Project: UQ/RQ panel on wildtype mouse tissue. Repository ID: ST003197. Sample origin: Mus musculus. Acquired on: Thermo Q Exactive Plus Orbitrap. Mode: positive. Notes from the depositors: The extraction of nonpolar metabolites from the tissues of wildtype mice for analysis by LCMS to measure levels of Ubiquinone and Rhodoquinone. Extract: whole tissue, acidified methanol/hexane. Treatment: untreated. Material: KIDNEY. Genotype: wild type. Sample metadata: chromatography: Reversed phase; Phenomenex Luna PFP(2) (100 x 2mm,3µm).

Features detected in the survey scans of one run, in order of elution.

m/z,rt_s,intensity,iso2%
773.435,290,2.8e4,-
651.547,290,2.7e4,-
798.673,290,1.8e4,-
712.489,290,1.7e4,-
733.542,290,1.5e4,-
640.628,291,4.0e4,-
636.640,291,3.5e4,-
812.688,291,2.7e4,-
731.480,291,1.6e4,-
750.513,291,4.1e4,-
863.656,291,3.9e4,-
832.717,291,3.7e4,-
859.728,291,3.6e4,-
837.653,291,3.0e4,-
718.586,291,2.8e4,-
956.756,291,1.5e4,-
842.682,292,4.1e4,-
613.619,292,4.1e4,-
762.687,292,3.7e4,-
876.726,292,3.5e4,-
887.680,292,3.3e4,-
768.539,292,3.2e4,-
717.557,292,3.2e4,-
823.685,292,3.2e4,-
931.679,292,2.9e4,-
932.699,292,2.1e4,-
947.774,292,2.0e4,-
957.697,292,2.0e4,-
776.553,292,2.0e4,-
882.706,293,5.5e4,-
928.761,293,5.3e4,-
902.739,293,5.2e4,-
804.694,293,4.1e4,-
856.699,293,3.9e4,-
762.699,293,3.2e4,-
789.627,293,2.9e4,-
805.709,293,2.2e4,-
816.658,293,2.1e4,-
879.630,293,1.8e4,-
787.585,293,1.6e4,-
814.637,293,3.8e4,-
964.805,293,3.4e4,-
819.588,293,2.7e4,-
777.557,293,2.2e4,-
778.681,293,1.9e4,-
831.698,293,1.9e4,-
629.595,294,3.1e4,-
664.649,294,2.2e4,-
794.661,294,1.9e4,-
608.521,294,1.8e4,-
881.663,295,3.4e4,-
959.734,295,3.0e4,-
985.759,295,1.6e4,-
607.528,295,5.4e4,-
753.534,295,4.4e4,-
925.729,295,3.7e4,-
687.651,295,2.4e4,-
671.607,295,1.9e4,-
686.634,296,4.9e4,-
939.726,296,4.3e4,-
864.273,296,2.1e4,-
665.571,296,2.0e4,-
734.630,296,3.9e4,-
757.588,296,3.1e4,-
778.666,296,2.9e4,-
809.601,296,2.0e4,-
768.113,296,1.7e4,-
718.666,297,3.7e4,-
960.750,297,2.8e4,-
752.656,297,2.3e4,-
719.661,297,2.3e4,-
796.538,297,1.9e4,-
774.569,297,1.6e4,-
675.498,298,5.4e4,-
659.520,298,5.4e4,-
813.658,298,4.9e4,-
636.630,298,3.3e4,-
656.604,298,3.0e4,-
601.515,298,2.9e4,-
731.590,298,2.9e4,-
855.644,298,2.9e4,-
726.631,298,2.7e4,-
660.504,298,2.6e4,-
787.616,298,2.6e4,-
934.699,298,3.8e4,-
799.698,298,3.4e4,-
609.602,298,3.4e4,-
743.495,298,3.3e4,-
688.521,298,3.1e4,-
827.648,298,2.7e4,-
605.412,298,2.1e4,-
618.612,298,2.1e4,-
797.136,298,1.8e4,-
747.548,298,1.7e4,-
826.708,299,4.9e4,-
710.512,299,3.1e4,-
954.752,299,3.0e4,-
764.717,299,2.8e4,-
692.654,299,2.2e4,-
776.700,299,1.9e4,-
